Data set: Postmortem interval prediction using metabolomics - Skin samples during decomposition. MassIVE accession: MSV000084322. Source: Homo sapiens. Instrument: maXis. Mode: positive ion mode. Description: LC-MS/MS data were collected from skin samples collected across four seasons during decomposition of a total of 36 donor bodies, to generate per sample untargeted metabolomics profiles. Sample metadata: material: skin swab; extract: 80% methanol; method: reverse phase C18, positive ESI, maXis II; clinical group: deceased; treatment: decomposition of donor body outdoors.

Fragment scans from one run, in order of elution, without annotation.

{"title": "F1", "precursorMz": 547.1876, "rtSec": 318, "ions": {"545.346": 8, "545.323": 7, "545.283": 8, "545.236": 5, "529.297": 5, "524.143": 4, "477.255": 3, "408.201": 4, "343.203": 3, "339.166": 4, "339.106": 8, "338.107": 23, "338.041": 6, "337.238": 7, "337.103": 100, "337.017": 4, "336.219": 5, "335.218": 5, "299.914": 4, "287.145": 4, "280.234": 4, "265.178": 4, "262.828": 3, "262.263": 4, "261.126": 4, "261.078": 3, "246.060": 4, "245.070": 4, "234.073": 4, "233.075": 12, "231.047": 4, "221.071": 4, "149.097": 3, "125.063": 5, "97.096": 3, "83.043": 4}}

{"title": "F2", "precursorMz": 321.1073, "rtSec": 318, "ions": {"321.107": 100, "319.290": 11, "319.183": 8, "319.120": 4, "318.824": 5, "303.217": 8, "303.162": 5, "302.305": 9, "301.299": 8, "301.279": 6, "283.286": 7, "265.213": 8, "263.095": 6, "253.276": 6, "224.139": 4, "212.160": 4, "200.009": 6, "195.026": 10, "182.059": 4, "177.052": 7, "164.105": 3, "161.068": 6, "145.068": 7, "108.087": 8}}

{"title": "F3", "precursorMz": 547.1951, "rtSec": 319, "ions": {"545.349": 16, "529.328": 5, "528.313": 8, "491.412": 7, "469.299": 6, "434.293": 5, "403.268": 5, "399.254": 5, "382.222": 5, "351.263": 6, "339.207": 11, "339.102": 7, "338.105": 35, "337.100": 100, "337.024": 7, "336.221": 9, "335.214": 49, "335.108": 8, "311.158": 7, "307.143": 6, "305.170": 5, "303.149": 5, "282.170": 5, "275.098": 5, "267.160": 6, "255.160": 5, "245.117": 6, "234.081": 7, "233.079": 25, "195.093": 9, "187.133": 5, "181.127": 6, "169.034": 5, "166.081": 5, "166.031": 5, "149.058": 5}}

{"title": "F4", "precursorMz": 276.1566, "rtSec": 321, "ions": {"276.154": 100, "265.099": 8, "259.197": 16, "259.144": 8, "247.046": 5, "187.137": 6, "176.146": 6, "154.122": 31, "149.117": 8, "121.071": 13, "106.017": 8, "105.034": 21, "105.016": 11, "95.085": 11, "91.055": 7}}

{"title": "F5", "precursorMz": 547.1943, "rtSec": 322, "ions": {"545.362": 4, "545.311": 5, "545.259": 4, "544.305": 4, "535.708": 5, "491.338": 5, "405.192": 3, "402.247": 3, "366.126": 3, "349.171": 3, "338.108": 14, "337.104": 100, "336.224": 7, "335.210": 8, "335.189": 11, "323.123": 3, "311.096": 4, "286.112": 4, "261.099": 4, "248.099": 4, "245.163": 3, "233.077": 27, "232.998": 3, "221.111": 3, "217.161": 4, "210.117": 3, "189.111": 3, "169.034": 4, "114.065": 4}}

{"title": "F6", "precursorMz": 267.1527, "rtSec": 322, "ions": {"265.104": 49, "250.191": 100, "249.128": 70, "233.154": 65, "225.113": 36, "223.115": 44, "207.135": 69, "195.130": 20, "137.062": 56}}

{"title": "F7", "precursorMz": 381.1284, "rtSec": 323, "ions": {"381.126": 100, "379.259": 9, "379.232": 7, "379.203": 15, "379.118": 76, "379.062": 4, "379.028": 5, "378.452": 4, "365.240": 9, "365.225": 8, "363.247": 5, "347.208": 10, "342.275": 10, "333.163": 6, "329.205": 5, "322.116": 6, "280.158": 8, "273.096": 6, "267.110": 8, "265.231": 6, "264.145": 7, "258.060": 15, "253.096": 11, "243.097": 8, "239.106": 6, "237.196": 7, "225.054": 3, "223.099": 10, "220.132": 7, "211.093": 7, "209.164": 8, "183.102": 8, "182.994": 9, "161.050": 6, "137.130": 5, "137.079": 7}}

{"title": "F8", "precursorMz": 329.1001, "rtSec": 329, "ions": {"327.242": 8, "315.122": 6, "313.213": 4, "311.217": 4, "303.130": 4, "295.219": 7, "291.237": 4, "274.172": 4, "268.268": 4, "268.053": 4, "259.058": 6, "237.211": 5, "207.056": 9, "198.073": 4, "182.040": 4, "178.092": 6, "169.084": 6, "163.043": 10, "151.065": 6, "150.058": 11, "150.035": 8, "149.058": 100, "111.041": 5, "105.033": 20, "105.008": 8, "99.043": 7}}

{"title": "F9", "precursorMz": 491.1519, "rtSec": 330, "ions": {"489.318": 16, "489.264": 11, "476.110": 38, "475.105": 38, "458.256": 10, "441.127": 11, "390.086": 10, "389.080": 21, "373.140": 10, "372.081": 9, "371.081": 39, "371.027": 13, "345.192": 12, "345.056": 10, "337.109": 12, "335.035": 13, "334.095": 76, "327.048": 11, "305.269": 15, "285.050": 14, "267.049": 17, "263.143": 12, "252.134": 10, "235.160": 10, "224.114": 13, "222.128": 11, "215.017": 21, "197.002": 19, "184.078": 10, "183.107": 13, "178.987": 11, "173.077": 13, "160.989": 17, "151.059": 15, "149.055": 56, "105.032": 100}}

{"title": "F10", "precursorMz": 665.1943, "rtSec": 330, "ions": {"663.388": 5, "663.226": 6, "661.373": 5, "636.316": 6, "551.836": 5, "543.313": 5, "452.183": 5, "437.259": 4, "417.260": 5, "373.235": 5, "371.211": 5, "369.192": 6, "367.164": 5, "366.113": 6, "365.126": 5, "355.226": 10, "354.068": 5, "353.084": 10, "352.114": 7, "351.207": 8, "351.105": 8, "350.203": 6, "349.191": 18, "339.108": 8, "338.106": 24, "338.067": 8, "337.105": 100, "337.044": 5, "335.118": 5, "333.168": 6, "294.197": 5, "249.143": 5, "227.941": 5, "225.086": 5, "212.127": 6, "99.041": 5}}

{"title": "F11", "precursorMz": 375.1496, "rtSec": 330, "ions": {"373.235": 11, "357.226": 9, "354.650": 8, "340.238": 9, "339.228": 8, "276.260": 7, "267.166": 11, "267.097": 12, "254.216": 11, "251.167": 9, "247.115": 7, "221.136": 9, "195.061": 7, "194.113": 8, "191.101": 12, "186.143": 7, "163.087": 4, "163.062": 9, "151.119": 9, "150.072": 15, "149.057": 100, "149.023": 11, "107.075": 15, "91.049": 8}}

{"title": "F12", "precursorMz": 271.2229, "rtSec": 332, "ions": {"271.224": 6, "269.147": 5, "261.060": 11, "257.108": 5, "253.182": 6, "235.202": 9, "234.225": 8, "201.161": 5, "193.118": 3, "175.004": 5, "169.118": 8, "167.135": 7, "150.062": 14, "149.058": 100, "149.009": 4, "109.087": 6, "105.031": 6, "99.077": 7, "88.969": 6}}

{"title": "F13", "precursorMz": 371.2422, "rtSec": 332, "ions": {"369.256": 70, "369.171": 44, "352.199": 65, "321.171": 67, "315.231": 37, "311.170": 57, "277.124": 88, "253.118": 62, "237.157": 67, "228.120": 70, "227.117": 42, "227.090": 67, "210.077": 59, "205.081": 32, "189.110": 65, "184.071": 100, "171.091": 42, "167.140": 48, "159.080": 49, "149.047": 70, "127.104": 85, "113.100": 64}}

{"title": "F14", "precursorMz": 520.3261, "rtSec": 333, "ions": {"520.320": 13, "518.626": 9, "518.294": 16, "517.321": 10, "517.281": 8, "517.253": 8, "513.211": 8, "506.207": 8, "503.353": 8, "483.295": 13, "419.194": 8, "339.102": 8, "338.082": 10, "337.107": 13, "324.164": 8, "311.223": 8, "308.222": 9, "301.157": 8, "293.086": 10, "257.069": 8, "251.066": 10, "243.061": 9, "193.087": 10, "185.027": 9, "184.069": 100, "183.117": 8, "181.122": 12, "175.148": 9, "170.098": 11, "150.970": 10, "149.067": 24, "135.079": 8, "125.058": 11, "106.047": 8, "105.031": 9, "99.020": 10}}

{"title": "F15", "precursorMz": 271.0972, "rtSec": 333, "ions": {"269.164": 12, "269.101": 10, "265.033": 16, "252.193": 11, "243.238": 12, "235.206": 22, "226.086": 12, "223.173": 6, "151.119": 5, "150.059": 18, "150.035": 22, "149.059": 100, "139.114": 11, "105.025": 30, "97.098": 11}}

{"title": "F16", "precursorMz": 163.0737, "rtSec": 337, "ions": {"163.073": 100, "106.039": 8, "105.032": 33}}

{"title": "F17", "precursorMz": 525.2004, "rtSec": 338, "ions": {"525.208": 100, "523.304": 7, "523.181": 6, "522.278": 5, "505.357": 5, "469.345": 8, "459.281": 5, "409.125": 21, "409.047": 7, "407.224": 5, "403.159": 6, "365.122": 6, "352.244": 4, "351.175": 5, "337.111": 17, "312.659": 6, "305.100": 23, "267.050": 7, "262.111": 9, "261.106": 8, "261.073": 9, "249.096": 5, "233.080": 5, "233.052": 5, "197.125": 4, "184.077": 5, "163.076": 5, "160.076": 6, "158.126": 5, "157.083": 12, "155.109": 5, "147.108": 5, "139.082": 4, "131.089": 5, "125.088": 7, "105.026": 5}}

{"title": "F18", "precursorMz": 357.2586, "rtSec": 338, "ions": {"357.258": 100, "355.277": 9, "355.235": 15, "355.202": 6, "355.168": 3, "341.233": 5, "339.263": 4, "337.281": 4, "321.242": 4, "320.232": 5, "317.198": 4, "314.193": 3, "297.173": 3, "296.252": 5, "281.023": 3, "275.155": 5, "263.241": 8, "249.067": 4, "243.206": 1, "227.143": 3, "225.099": 4, "219.089": 4, "215.139": 4, "200.231": 3, "199.049": 5, "173.133": 5, "169.114": 5, "168.110": 4, "163.072": 12, "139.094": 4}}

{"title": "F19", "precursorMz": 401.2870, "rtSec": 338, "ions": {"401.287": 100, "399.292": 9, "399.255": 3, "399.218": 3, "399.075": 7, "398.934": 3, "390.230": 3, "383.281": 3, "363.259": 5, "359.262": 4, "357.285": 4, "338.235": 4, "327.142": 3, "306.254": 8, "302.199": 3, "291.989": 3, "283.213": 4, "270.072": 5, "261.004": 7, "239.141": 3, "239.095": 5, "232.205": 4, "229.060": 5, "219.093": 5, "217.022": 3, "215.087": 3, "215.020": 5, "211.061": 5, "207.973": 4, "193.113": 6, "191.052": 4, "169.054": 3, "163.041": 3, "160.977": 3, "111.103": 6, "85.099": 6}}

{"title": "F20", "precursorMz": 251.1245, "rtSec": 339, "ions": {"247.078": 93, "247.038": 83, "222.168": 65, "215.157": 65, "194.155": 100, "175.087": 87, "140.100": 93, "119.075": 72}}

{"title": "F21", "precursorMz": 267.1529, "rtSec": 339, "ions": {"267.155": 100, "265.264": 9, "251.205": 19, "249.126": 13, "233.186": 24, "223.179": 10, "221.119": 10, "182.071": 15, "149.093": 12, "123.114": 20, "111.081": 14}}

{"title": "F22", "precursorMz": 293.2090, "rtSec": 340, "ions": {"293.206": 100, "285.067": 8, "277.218": 3, "276.230": 4, "275.192": 9, "274.222": 2, "267.044": 7, "256.190": 2, "253.139": 44, "253.044": 5, "224.112": 4, "197.015": 4, "193.161": 7, "160.007": 6, "151.100": 6, "151.082": 6, "128.110": 4, "123.081": 4, "93.073": 5}}

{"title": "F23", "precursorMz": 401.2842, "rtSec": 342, "ions": {"401.285": 100, "399.295": 3, "399.181": 1, "399.076": 1, "396.120": 1, "395.261": 1, "391.246": 1, "373.278": 2, "372.038": 1, "371.068": 2, "359.175": 1, "346.145": 2, "345.281": 1, "345.190": 2, "345.149": 2, "345.124": 3, "327.105": 1, "311.270": 2, "305.144": 1, "282.287": 1, "271.066": 1, "269.120": 1, "259.184": 1, "251.050": 2, "249.026": 2, "241.170": 2, "223.058": 1, "203.102": 1, "201.157": 2, "191.097": 1, "163.076": 3, "149.060": 2, "147.037": 2}}

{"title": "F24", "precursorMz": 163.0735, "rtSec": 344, "ions": {"163.072": 100, "145.102": 3, "119.049": 4, "109.064": 2, "105.029": 10}}

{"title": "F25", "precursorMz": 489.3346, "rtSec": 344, "ions": {"489.338": 100, "487.334": 3, "487.277": 3, "487.133": 3, "475.085": 4, "473.541": 2, "471.365": 3, "471.319": 2, "470.317": 3, "459.408": 3, "455.287": 3, "450.269": 3, "440.237": 3, "427.358": 3, "425.307": 3, "419.258": 3, "369.231": 3, "328.186": 3, "325.670": 2, "322.865": 2, "317.126": 2, "309.046": 3, "289.130": 3, "287.234": 3, "280.264": 3, "270.183": 3, "261.116": 4, "261.070": 2, "252.198": 4, "239.105": 2, "230.195": 4, "206.003": 3, "197.086": 3, "150.057": 3, "149.053": 5, "135.118": 2}}

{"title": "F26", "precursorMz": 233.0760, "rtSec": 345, "ions": {"233.075": 100, "217.157": 2, "200.054": 3, "157.093": 2, "147.033": 2, "138.125": 2, "105.035": 4, "101.023": 2, "91.055": 4}}

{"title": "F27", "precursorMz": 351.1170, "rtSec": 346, "ions": {"351.115": 100, "349.223": 9, "335.285": 4, "335.217": 8, "335.162": 3, "332.985": 5, "325.188": 6, "309.950": 7, "307.184": 6, "293.189": 2, "283.095": 4, "277.222": 5, "275.066": 2, "255.060": 3, "245.200": 5, "245.087": 3, "229.096": 2, "225.153": 3, "213.909": 3, "211.126": 5, "206.112": 6, "166.122": 4, "166.099": 6, "140.104": 5, "123.004": 7, "99.086": 5}}

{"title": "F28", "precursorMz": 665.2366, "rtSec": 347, "ions": {"663.425": 48, "663.341": 6, "663.284": 13, "663.205": 5, "629.357": 5, "623.411": 6, "595.267": 6, "521.242": 5, "491.250": 8, "397.086": 6, "367.174": 6, "361.197": 6, "356.292": 5, "353.197": 5, "353.127": 6, "353.061": 6, "352.120": 19, "352.035": 6, "351.115": 100, "350.271": 5, "350.188": 5, "338.079": 10, "337.102": 97, "337.013": 11, "333.193": 10, "321.013": 5, "317.163": 6, "307.174": 6, "293.209": 6, "266.150": 6, "228.166": 5, "179.089": 5, "177.113": 5, "169.110": 5, "153.070": 5, "123.031": 5}}

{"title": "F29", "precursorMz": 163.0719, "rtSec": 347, "ions": {"163.070": 100, "105.037": 34, "105.000": 16}}

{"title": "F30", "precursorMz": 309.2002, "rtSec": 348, "ions": {"309.197": 20, "307.122": 8, "307.093": 26, "293.223": 7, "292.208": 21, "292.189": 17, "291.240": 11, "291.194": 100, "273.117": 9, "272.172": 6, "263.193": 8, "263.181": 10, "252.202": 7, "248.249": 7, "246.195": 8, "245.167": 13, "235.077": 13, "223.138": 8, "219.206": 8, "193.127": 12, "193.076": 8, "185.092": 9, "180.113": 7, "179.138": 8, "179.096": 15, "171.093": 7, "165.092": 69, "165.059": 8, "151.065": 7, "149.061": 11, "147.111": 7, "129.086": 6, "105.033": 8, "97.103": 10, "91.052": 20, "89.056": 11}}
